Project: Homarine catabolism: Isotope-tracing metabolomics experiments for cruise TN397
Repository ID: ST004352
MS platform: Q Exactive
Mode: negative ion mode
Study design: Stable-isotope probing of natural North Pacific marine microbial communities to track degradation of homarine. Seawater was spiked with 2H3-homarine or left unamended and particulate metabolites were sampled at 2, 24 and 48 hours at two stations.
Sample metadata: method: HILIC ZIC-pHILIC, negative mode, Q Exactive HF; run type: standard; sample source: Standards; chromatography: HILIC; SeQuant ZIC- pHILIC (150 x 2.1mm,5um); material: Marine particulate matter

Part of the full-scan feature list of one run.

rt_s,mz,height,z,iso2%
1066,109.0510,5.0e4,-,-
1066,224.0942,4.7e4,-,-
1066,197.0830,4.7e4,-,-
1066,218.0680,4.6e4,-,-
1066,188.0938,4.6e4,-,-
1066,239.1055,4.6e4,-,-
1066,170.0466,4.1e4,-,-
1067,147.0669,3.6e5,-,-
1067,119.0241,2.5e5,-,-
1067,110.0238,1.2e5,-,-
1067,185.0828,1.0e5,-,-
1067,151.0618,1.0e5,-,-
1067,157.0114,6.7e4,-,-
1067,241.0847,4.7e4,-,-
1067,222.9298,4.2e4,-,-
1068,97.0397,4.7e5,-,-
1068,111.0554,4.7e5,-,-
1068,230.1049,7.5e4,-,-
1068,153.0299,5.7e4,-,-
1068,255.1002,5.3e4,-,-
1068,164.0572,4.7e4,-,-
1068,100.0394,1.5e5,-,-
1068,200.0939,1.2e5,-,-
1068,210.0784,9.1e4,-,-
1068,96.0445,8.0e4,-,-
1068,66.0166,7.8e4,-,-
1068,176.0825,7.7e4,-,-
1068,139.0617,5.6e4,-,-
1069,61.0017,2.1e5,-,-
1069,99.0077,6.2e4,-,-
1069,178.0730,5.2e4,-,-
1072,61.0366,5.9e4,-,-
1072,205.1597,5.2e4,-,-
1073,214.0810,9.2e4,-,-
1073,82.0481,4.7e4,-,-
1073,83.0321,4.6e4,-,-
1073,151.0700,4.4e4,-,-
1074,61.9982,1.3e5,-,-
1074,124.0588,4.0e4,-,-
1075,76.9902,4.7e5,-,-
1075,220.0839,4.7e4,-,-
1076,98.0349,1.6e5,-,-
1076,176.0573,6.9e4,-,-
1076,199.0622,6.7e4,-,-
1076,208.9497,5.9e4,-,-
1076,217.0730,5.2e4,-,-
1076,182.0468,5.0e4,-,-
1076,119.0479,4.8e4,-,-
1076,168.0773,4.7e4,-,-
1076,134.0545,4.5e4,-,-
1076,103.0290,4.3e4,-,-
1077,146.0716,2.3e5,-,-
1077,140.0457,1.9e5,-,-
1077,216.0891,1.3e5,-,-
1077,161.0826,1.1e5,-,-
1077,164.0823,9.4e4,-,-
1077,180.0773,6.1e4,-,-
1077,146.0465,5.9e4,-,-
1077,240.0892,5.9e4,-,-
1077,165.0410,5.8e4,-,-
1077,144.0195,5.7e4,-,-
1077,255.1003,5.2e4,-,-
1078,144.0559,2.4e5,-,-
1078,156.0560,1.0e5,-,-
1078,256.9469,4.9e4,-,-
1078,126.0187,3.9e4,-,-
1078,160.0704,3.8e4,-,-
1079,174.0780,8.8e4,-,-
1079,131.0435,5.7e4,-,-
1080,110.0355,3.7e5,-,-
1080,115.0059,6.4e4,-,-
1080,102.0186,4.9e4,-,-
1080,170.0467,4.0e4,-,-
1080,61.0047,8.0e4,-,-
1080,137.0712,3.8e4,-,-
1081,239.1054,4.2e4,-,-
1081,91.0390,4.0e4,-,-
1082,205.1596,5.5e4,-,-
1082,114.0551,4.6e4,-,-
1083,242.1048,3.7e4,-,-
1084,123.0384,5.4e4,-,-
1084,61.0430,4.8e4,-,-
1085,183.0672,1.0e5,-,-
1085,119.0435,4.6e4,-,-
1086,135.0385,5.0e4,-,-
1086,122.0544,4.2e4,-,-
1086,237.0895,4.2e4,-,-
1086,152.0822,3.7e4,-,-
1087,61.0271,9.3e4,-,-
1087,61.0040,5.7e4,-,-
1088,123.0667,5.3e4,-,-
1089,214.0807,6.3e4,-,-
1089,215.0937,5.5e4,-,-
1090,225.0893,7.4e4,-,-
1090,78.9178,6.6e4,-,-
1090,156.9424,6.3e4,-,-
1090,182.0468,5.9e4,-,-
1090,207.9530,5.6e4,-,-
1091,89.9798,5.5e4,-,-
1091,182.0566,3.9e4,-,-
1092,213.0891,6.4e4,-,-
1092,219.0885,5.0e4,-,-
1093,167.0569,6.6e4,-,-
1093,172.0705,6.1e4,-,-
1093,112.0507,6.0e4,-,-
1093,153.0298,4.7e4,-,-
1093,164.0572,4.3e4,-,-
1095,93.0003,5.1e4,-,-
1096,116.0344,8.0e4,-,-
1096,170.0467,4.6e4,-,-
1097,99.0190,4.2e5,-,-
1097,92.0325,1.4e5,-,-
1097,84.0444,6.8e4,-,-
1097,69.0163,4.8e4,-,-
1097,263.9121,4.3e4,-,-
1097,239.1057,4.0e4,-,-
1098,93.0447,9.6e4,-,-
1098,241.0846,6.3e4,-,-
1098,114.0551,5.9e4,-,-
1098,218.0681,3.7e4,-,-
1099,225.0893,8.2e4,-,-
1099,214.0806,7.3e4,-,-
1099,68.0243,6.6e4,-,-
1099,149.0349,6.6e4,-,-
1099,168.0409,5.8e4,-,-
1099,227.0756,4.1e4,-,-
1100,61.0165,4.4e5,-,-
1100,108.0387,1.5e5,-,-
1100,61.0270,8.7e4,-,-
1100,141.0007,8.4e4,-,-
1100,213.0892,7.0e4,-,-
1100,237.0897,6.2e4,-,-
1100,92.0131,6.0e4,-,-
1100,153.0662,5.2e4,-,-
1100,168.0773,5.1e4,-,-
1100,243.1001,4.8e4,-,-
1100,165.0410,4.8e4,-,-
1100,131.0605,4.0e4,-,-
1100,141.0199,3.9e4,-,-
1101,156.0407,4.7e4,-,-
1101,182.0566,4.3e4,-,-
1102,93.0196,5.8e4,-,-
1102,126.0187,4.7e4,-,-
1102,139.0618,4.0e4,-,-
1103,114.0187,1.8e5,-,-
1103,162.0303,5.9e4,-,-
1103,229.0845,5.1e4,-,-
1103,96.0318,4.3e4,-,-
1103,239.1055,4.1e4,-,-
1104,61.9982,1.4e5,-,-
1105,220.0839,4.9e4,-,-
1107,82.9599,6.0e4,-,-
1107,160.0703,3.9e4,-,-
1108,109.0034,5.3e4,-,-
1108,222.9299,5.0e4,-,-
1109,61.0011,4.3e5,-,-
1109,135.0385,5.4e4,-,-
1109,232.0841,4.6e4,-,-
1109,114.9331,4.4e4,-,-
1109,112.9846,3.9e4,-,-
1110,108.0323,5.8e4,-,-
1110,122.0239,5.4e4,-,-
1110,124.0143,4.5e4,-,-
1110,113.0234,4.3e4,-,-
1110,122.0544,4.0e4,-,-
1111,155.0455,5.3e4,-,-
1111,103.0291,4.5e4,-,-
1112,217.0729,4.6e4,-,-
1112,89.9798,4.4e4,-,-
1112,182.0468,4.4e4,-,-
1114,61.0272,7.7e4,-,-
1114,164.9389,5.4e4,-,-
1114,263.9120,5.2e4,-,-
1114,119.0480,4.8e4,-,-
1115,158.0547,4.1e4,-,-
1116,61.0040,7.7e4,-,-
1116,226.0734,5.0e4,-,-
1117,172.0705,4.7e4,-,-
1118,83.0321,4.6e4,-,-
1118,126.0187,3.9e4,-,-
1119,141.0297,7.3e4,-,-
1119,213.0891,6.5e4,-,-
1119,123.0303,4.9e4,-,-
1119,222.9298,4.2e4,-,-
1119,164.0572,4.2e4,-,-
1120,174.0667,1.1e5,-,-
1120,199.0735,6.1e4,-,-
1120,131.0435,5.3e4,-,-
1120,134.0545,4.7e4,-,-
1120,110.0369,4.4e4,-,-
1120,123.0667,4.0e4,-,-
1121,61.0271,8.3e4,-,-
1121,208.9497,6.0e4,-,-
1121,132.0388,5.6e4,-,-
1121,139.0617,5.6e4,-,-
1121,156.0408,4.9e4,-,-
1121,241.0846,4.7e4,-,-
1121,256.9471,4.6e4,-,-
1121,152.0822,4.4e4,-,-
1122,185.0464,6.4e4,-,-
